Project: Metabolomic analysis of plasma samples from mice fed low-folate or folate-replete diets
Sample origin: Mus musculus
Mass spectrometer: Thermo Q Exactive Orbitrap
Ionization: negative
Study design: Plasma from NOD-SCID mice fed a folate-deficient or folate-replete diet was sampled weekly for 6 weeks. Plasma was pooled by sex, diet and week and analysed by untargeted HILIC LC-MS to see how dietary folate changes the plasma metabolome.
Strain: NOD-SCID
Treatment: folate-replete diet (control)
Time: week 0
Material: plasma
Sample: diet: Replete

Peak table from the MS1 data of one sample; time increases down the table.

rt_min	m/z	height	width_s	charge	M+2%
12.98	224.916	5.6e4	55	-	-
13.00	154.966	3.2e4	12	-	-
13.00	286.014	3.1e4	55	-	-
13.02	234.922	5.3e4	37	-	-
13.02	158.945	4.8e4	57	-	-
13.04	156.944	1.3e5	54	-	-
13.04	222.916	7.3e4	48	-	-
13.04	293.892	4.6e4	26	-	-
13.04	246.930	3.9e4	39	-	-
13.08	134.961	3.6e4	53	-	-
13.10	206.951	5.0e4	54	-	-
13.12	162.961	1.8e5	58	-	-
13.12	258.992	1.6e5	17	1	-
13.12	188.940	9.1e4	50	-	-
13.14	228.932	1.2e5	48	-	-
13.14	320.897	6.3e4	55	1	-
13.14	156.956	6.0e4	41	-	-
13.14	140.966	4.3e4	59	-	-
13.14	236.922	3.3e4	47	-	-
13.14	256.896	3.0e4	51	-	-
13.16	143.108	3.4e5	6	-	-
13.16	244.906	4.2e4	47	-	-
13.16	262.908	3.4e4	38	-	-
13.18	204.914	8.2e4	57	-	-
13.20	221.155	4.3e4	321	-	-
13.20	312.012	3.8e4	44	-	-
13.22	134.974	8.9e4	53	-	-
13.22	358.881	7.4e4	50	-	-
13.26	180.959	6.3e4	48	-	-
13.28	381.204	3.9e4	177	-	-
13.32	234.933	3.3e4	41	-	-
13.39	237.872	3.9e4	18	-	-
13.39	235.122	3.5e4	218	-	-
13.41	386.035	1.7e5	12	1	9
13.41	389.038	5.2e4	11	-	-
13.41	240.871	4.8e4	29	-	-
13.43	408.017	3.3e4	12	-	-
13.45	143.108	3.5e5	32	-	-
13.45	238.871	4.4e4	24	-	-
13.45	162.894	3.4e4	22	-	-
13.47	234.873	3.3e4	24	-	-
13.57	269.074	3.1e4	25	-	-
13.65	219.067	5.7e4	24	-	-
13.65	181.060	3.3e4	27	-	-
13.65	353.179	3.1e4	17	-	-
13.65	287.040	3.0e4	27	-	-
13.67	96.978	1.2e5	13	-	-
13.67	146.102	1.1e5	25	-	-
13.67	261.008	7.8e4	17	-	-
13.67	96.009	6.3e4	92	-	-
13.67	331.185	3.2e4	16	-	-
13.69	153.113	1.3e5	25	-	-
13.69	265.058	1.1e5	25	-	-
13.69	203.089	8.9e4	27	-	-
13.69	141.067	3.5e4	42	-	-
13.73	185.091	1.8e5	25	-	-
13.73	285.039	4.3e4	28	-	-
13.75	143.108	3.6e5	8	-	-
13.75	291.056	7.5e4	29	-	-
13.75	357.028	3.8e4	30	-	-
13.77	313.187	2.6e5	28	1	-
13.77	319.064	8.2e4	29	-	-
13.77	243.082	4.8e4	24	-	-
13.77	251.063	3.5e4	27	-	-
13.79	321.201	4.6e4	18	-	-
13.81	309.054	3.1e4	28	-	-
13.89	392.865	3.1e4	24	-	-
13.93	228.932	8.0e4	23	-	-
13.95	156.956	3.4e4	23	-	-
14.01	125.901	3.5e4	15	-	-
14.05	341.193	1.3e5	17	1	-
14.07	143.108	3.7e5	35	-	-
14.07	115.077	3.0e5	156	-	-
14.07	317.025	4.1e4	33	-	-
14.07	251.053	4.0e4	28	-	-
14.09	235.079	2.7e5	28	1	-
14.09	211.061	9.6e4	26	-	-
14.09	213.085	6.5e4	25	-	-
14.09	253.077	5.9e4	28	-	-
14.09	341.044	3.2e4	39	-	-
14.11	173.111	3.7e4	16	-	-
14.13	413.163	4.1e4	23	-	-
14.13	194.034	3.6e4	22	-	-
14.13	391.168	3.1e4	14	-	-
14.15	80.965	2.5e5	47	-	-
14.15	521.329	1.4e5	13	1	-
14.15	293.064	1.1e5	24	-	-
14.15	229.062	8.2e4	28	-	-
14.17	138.094	2.0e5	20	-	-
14.17	391.181	1.4e5	20	1	-
14.17	174.102	1.2e5	20	-	-
14.17	531.337	4.1e4	13	-	-
14.17	123.947	3.2e4	17	-	-
14.17	271.082	3.1e4	24	-	-
14.19	156.078	2.7e5	20	1	-
14.19	379.207	1.5e5	17	-	-
14.19	347.217	1.4e5	14	1	-
14.19	384.193	1.2e5	25	-	-
14.19	565.295	6.9e4	13	-	-
14.19	196.090	6.3e4	27	-	-
14.19	279.069	6.2e4	26	-	-
14.19	187.072	4.4e4	25	-	-
14.19	369.188	3.1e4	18	-	-
14.21	301.051	1.3e5	35	1	-
14.21	362.149	5.2e4	30	-	-
14.21	385.174	4.3e4	18	-	-
14.23	182.110	4.2e4	20	-	-
14.23	455.016	3.7e4	30	-	-
14.27	205.095	9.6e4	24	-	-
14.27	295.034	4.9e4	29	-	-
14.27	315.046	3.4e4	29	-	-
14.27	485.027	3.3e4	23	-	-
14.33	114.936	4.8e4	12	-	-
14.47	114.936	5.2e4	10	-	-
14.49	887.313	4.9e4	21	2	-
14.51	294.180	6.9e4	316	-	-
14.55	246.992	3.4e4	16	-	-
14.66	143.108	3.3e5	19	-	-
14.70	125.900	4.0e4	12	-	-
14.72	114.936	4.1e4	8	-	-
14.84	125.901	3.9e4	7	-	-
14.86	358.882	7.8e4	159	-	-
14.88	143.108	3.3e5	18	-	-
15.00	276.933	9.5e4	177	-	-
15.02	116.929	3.2e5	159	-	-
15.02	280.904	8.2e4	188	-	-
15.02	117.929	4.1e4	114	-	-
15.04	114.937	4.8e4	67	-	-
15.06	125.900	3.7e4	25	-	-
15.08	134.961	3.9e4	165	-	-
15.08	78.959	3.8e4	41	-	-
15.26	112.938	3.7e5	12	-	-
15.28	114.933	3.4e4	11	-	-
15.32	143.108	3.3e5	24	-	-
15.32	298.914	1.1e5	196	-	-
15.36	398.874	4.2e4	125	-	-
15.36	380.864	4.0e4	177	-	-
15.46	234.934	3.9e4	182	-	-
15.46	809.763	3.5e4	19	2	-
15.51	125.900	4.9e4	25	-	-
15.55	809.262	4.8e4	18	-	-
15.65	125.900	5.4e4	6	-	-
15.67	143.108	3.4e5	6	-	-
15.67	115.077	2.5e5	5	-	-
15.69	78.959	4.5e4	10	-	-
15.69	297.918	3.4e4	141	-	-
15.73	80.965	2.7e5	105	-	-
15.73	336.900	1.5e5	149	1	-
15.73	335.903	4.2e4	122	-	-
15.75	282.856	1.1e5	19	-	-
15.75	254.982	3.3e4	15	-	-
15.77	260.874	2.5e5	18	-	-
15.77	406.904	2.3e5	128	-	-
15.77	118.943	4.5e4	18	-	-
15.77	396.867	3.3e4	22	1	-
15.81	318.859	1.6e5	19	-	-
15.81	158.926	8.9e4	19	-	-
15.83	125.900	6.2e4	11	-	-
15.83	340.841	5.0e4	18	-	-
15.83	78.959	4.9e4	24	-	-
15.83	484.881	4.7e4	38	1	-
15.85	143.108	3.0e5	8	-	-
15.87	407.903	5.3e4	109	-	-
15.87	362.823	3.1e4	21	-	-
15.93	210.932	3.1e4	90	-	-
16.01	220.937	7.7e4	203	-	-
16.03	370.870	5.0e4	81	-	-
16.05	90.972	1.6e5	324	-	-
16.07	310.903	1.4e5	116	-	-
16.07	233.925	1.2e5	155	-	-
16.07	125.900	7.7e4	15	-	-
16.07	293.892	4.7e4	103	-	-
16.07	150.939	3.4e4	156	-	-
16.07	196.867	3.1e4	125	-	-
16.11	392.865	5.9e4	177	-	-
16.11	294.889	3.2e4	103	-	-
16.11	311.903	3.1e4	90	-	-
16.19	123.902	1.9e5	97	-	-
16.19	272.884	8.9e4	159	-	-
16.23	250.948	1.2e5	195	-	-
16.23	74.994	4.3e4	307	-	-
16.23	78.959	4.3e4	58	-	-
16.23	398.825	4.2e4	16	-	-
16.25	286.913	4.1e4	87	-	-
16.27	96.978	1.4e5	328	-	-
16.27	174.963	5.1e4	151	-	-
16.29	155.947	1.5e5	174	-	-
16.31	292.892	2.3e5	121	-	-
16.31	125.900	7.6e4	57	-	-
16.31	195.906	7.3e4	168	-	-
16.33	234.922	8.8e4	122	-	-
16.33	265.149	3.5e4	138	-	-
16.37	232.977	1.1e5	21	1	-
16.37	156.956	7.9e4	191	-	-
16.37	197.959	4.7e4	208	-	-
16.39	329.926	3.4e4	136	-	-
16.43	173.958	3.1e5	174	-	-
16.43	139.007	1.9e5	148	-	-
16.43	194.940	1.2e5	196	-	-
16.43	208.935	7.1e4	94	-	-
16.47	94.993	1.4e5	144	-	-
16.47	290.030	3.3e4	136	-	-
16.51	80.965	2.2e5	23	-	-
16.53	114.937	4.5e4	63	-	-
16.55	115.077	2.7e5	21	-	-
16.57	170.997	1.7e5	149	-	-
16.66	143.108	3.4e5	22	-	-
16.68	121.030	3.0e5	30	-	-
16.68	414.847	5.3e4	109	-	-
16.82	143.108	3.2e5	17	-	-
16.82	174.955	2.0e5	160	-	-
16.82	328.926	1.9e5	191	-	-
16.84	156.944	1.8e5	200	-	-
16.84	420.856	3.2e4	182	-	-
16.86	122.968	1.6e5	147	-	-
16.90	320.897	8.2e4	195	1	-
16.92	314.887	1.2e5	185	-	-
16.96	135.946	3.3e4	123	-	-
17.00	80.965	2.5e5	17	-	-
17.04	162.961	3.8e5	80	-	-
17.04	121.030	3.0e5	13	-	-
17.04	140.966	5.1e4	201	-	-
17.06	114.937	4.2e4	15	-	-
17.10	125.900	7.4e4	18	-	-
17.14	254.920	8.7e4	150	-	-
17.18	436.829	4.2e4	107	-	-
17.20	80.965	2.2e5	5	-	-
17.22	115.077	2.5e5	21	-	-
17.22	154.960	8.0e4	173	-	-
17.22	114.937	3.6e4	16	-	-
17.26	222.916	1.4e5	191	-	-
17.38	115.077	2.7e5	11	-	-
17.38	180.959	1.1e5	195	-	-
17.42	360.889	3.8e4	62	-	-
17.42	294.912	3.4e4	27	-	-
17.46	143.108	3.4e5	21	-	-
17.46	114.936	3.6e4	6	-	-
17.48	354.880	5.8e4	79	-	-
17.48	336.870	5.0e4	154	-	-
17.56	125.900	6.5e4	15	-	-
17.56	116.960	4.0e4	319	-	-
17.58	246.931	9.6e4	113	1	-
17.58	178.935	4.8e4	92	-	-
17.60	204.914	1.5e5	105	-	-
17.60	262.908	9.0e4	97	-	-
17.62	312.012	7.1e4	114	-	-
17.62	376.862	6.3e4	45	-	-
17.62	260.929	3.6e4	113	-	-
17.62	224.916	3.5e4	203	-	-
17.64	244.906	1.4e5	62	-	-
17.64	310.878	1.2e5	34	-	-
17.64	125.900	6.8e4	5	-	-
17.66	169.099	1.2e5	224	-	-
17.66	328.880	6.5e4	45	-	-
17.66	377.984	5.1e4	40	-	-
17.66	394.852	5.0e4	11	-	-
17.66	312.902	4.5e4	53	-	-
17.66	417.977	3.8e4	19	-	-
17.68	350.871	9.3e4	15	-	-
17.68	434.843	4.3e4	7	-	-
17.68	482.826	3.3e4	11	-	-
17.70	456.836	7.1e4	8	-	-
17.70	540.822	6.1e4	6	-	-
17.70	344.878	5.7e4	7	-	-
17.70	291.896	5.1e4	7	-	-
17.70	522.807	4.4e4	10	-	-
17.70	474.849	4.0e4	8	-	-
17.70	483.948	3.6e4	10	-	-
17.70	303.903	3.5e4	11	-	-
17.70	352.895	3.1e4	17	-	-
17.70	418.867	3.0e4	10	-	-
17.72	384.877	1.2e5	8	-	-
17.72	408.856	7.9e4	8	-	-
17.72	434.857	6.7e4	8	-	-
17.72	417.862	6.5e4	8	-	-
17.72	331.895	6.1e4	6	-	-
17.72	364.874	5.9e4	17	-	-
17.72	640.783	5.9e4	7	-	-
17.72	373.887	5.8e4	6	-	-
17.72	351.891	5.6e4	6	-	-
17.72	523.821	4.7e4	6	-	-
17.72	397.860	4.6e4	12	-	-
17.72	646.788	4.6e4	8	-	-
17.72	840.707	4.3e4	8	-	-
17.72	356.886	4.2e4	13	-	-
17.72	628.774	4.0e4	7	-	-
17.72	488.830	3.9e4	5	-	-
17.72	311.892	3.9e4	7	-	-
17.72	409.869	3.6e4	7	-	-
17.72	503.825	3.6e4	8	-	-
17.72	450.844	3.5e4	6	-	-
17.72	734.740	3.2e4	6	-	-
17.72	796.729	3.2e4	5	-	-
17.74	94.993	2.2e5	76	-	-
17.74	125.900	8.8e4	10	-	-
17.74	336.890	4.6e4	7	-	-
17.74	375.870	4.0e4	11	-	-
17.74	779.735	3.8e4	7	-	-
17.74	495.836	3.8e4	11	-	-
17.74	556.809	3.7e4	7	-	-
17.74	548.817	3.4e4	6	-	-
17.74	576.806	3.2e4	6	-	-
17.76	143.108	3.3e5	19	-	-
17.76	123.902	2.5e5	57	-	-
17.76	673.771	4.2e4	9	-	-
17.76	127.898	4.2e4	31	-	-
17.76	693.766	3.8e4	8	-	-
17.76	735.756	3.1e4	11	-	-
17.76	609.792	3.1e4	6	-	-
17.78	746.750	6.4e4	6	-	-
17.78	788.742	5.6e4	9	-	-
17.78	799.732	5.4e4	8	-	-
17.78	633.798	4.6e4	7	-	-
17.80	683.778	6.2e4	7	-	-
17.80	580.315	4.3e4	8	-	-
17.80	787.403	3.3e4	7	-	-
17.82	802.741	2.9e5	26	-	-
17.82	895.374	1.8e5	14	-	-
17.82	125.900	8.3e4	12	-	-
17.82	878.215	7.4e4	26	-	-
17.82	825.399	4.7e4	9	-	-
17.82	904.205	4.7e4	7	-	-
17.82	719.100	4.5e4	6	-	-
17.82	909.038	4.2e4	5	-	-
17.82	213.187	3.3e4	8	-	-
17.82	866.721	3.3e4	7	-	-
17.82	843.388	3.3e4	6	-	-
17.82	116.080	3.1e4	20	-	-
17.84	789.409	2.6e5	27	-	-
17.84	873.384	2.2e5	27	-	-
17.84	966.018	9.5e4	7	-	-
17.84	772.750	7.7e4	33	-	-
17.84	696.774	7.6e4	7	-	-
17.84	852.719	5.5e4	12	-	-
17.84	240.951	3.9e4	9	-	-
17.86	767.419	2.7e5	12	-	-
17.86	754.088	2.4e5	27	-	-
17.86	732.096	1.6e5	28	-	-
17.86	666.283	1.4e5	15	-	-
17.86	825.231	9.4e4	13	-	-
17.86	845.730	7.0e4	8	-	-
17.86	114.936	5.3e4	30	-	-
17.86	194.869	3.8e4	146	-	-
17.86	126.056	3.3e4	18	-	-
17.88	121.030	3.4e5	124	-	-
17.88	944.027	1.1e5	11	-	-
17.88	878.714	6.7e4	8	-	-
17.88	984.180	5.3e4	9	-	-
17.90	122.963	1.4e5	10	-	-
17.90	983.678	1.3e5	20	-	-
17.90	898.710	1.0e5	7	-	-
17.90	754.756	7.0e4	23	-	-
17.90	200.958	6.9e4	29	-	-
17.90	957.186	6.3e4	14	-	-
17.90	123.003	5.6e4	15	-	-
17.90	560.820	4.8e4	12	-	-
17.90	91.639	4.2e4	14	-	-
17.90	189.008	4.0e4	21	-	-
17.92	838.063	2.7e5	27	-	-
17.92	124.972	2.0e5	20	-	-
17.92	277.925	1.6e5	15	-	-
17.92	416.900	1.5e5	14	-	-
17.92	970.688	1.2e5	23	-	-
17.92	845.230	1.2e5	12	-	-
17.92	296.920	1.1e5	14	-	-
17.92	163.015	1.0e5	8	-	-
17.92	266.930	9.9e4	27	-	-
17.92	167.961	9.7e4	19	-	-
17.92	91.640	8.0e4	19	-	-
17.92	648.120	7.9e4	5	-	-
17.92	482.872	7.4e4	13	-	-
17.92	229.023	7.3e4	19	-	-
17.92	343.898	7.1e4	15	-	-
17.92	580.815	6.6e4	20	-	-
17.92	303.910	6.1e4	6	-	-
17.92	402.885	5.6e4	19	-	-
17.92	83.726	3.3e4	13	-	-
17.94	82.975	3.6e5	8	-	-
17.94	190.944	2.9e5	17	-	-
17.94	310.936	2.8e5	15	-	-
17.94	171.961	1.9e5	12	-	-
17.94	188.931	1.8e5	14	-	-
17.94	376.908	1.7e5	17	-	-
17.94	182.989	1.4e5	20	-	-
17.94	188.949	1.2e5	9	-	-
17.94	480.854	1.2e5	14	-	-
17.94	864.724	1.1e5	23	-	-
17.94	873.718	8.2e4	28	3	-
17.94	328.880	7.3e4	16	-	-
17.94	237.933	6.0e4	12	-	-
17.94	377.984	5.7e4	16	-	-
17.94	100.002	5.2e4	19	-	-
17.96	270.943	3.8e5	17	-	-
17.96	652.792	3.6e5	15	-	-
17.96	348.389	3.5e5	15	-	-
17.96	368.385	3.0e5	16	-	-
17.96	484.851	2.2e5	14	-	-
17.96	122.972	1.5e5	20	-	-
17.96	164.978	1.1e5	16	-	-
17.96	362.892	1.0e5	14	-	-
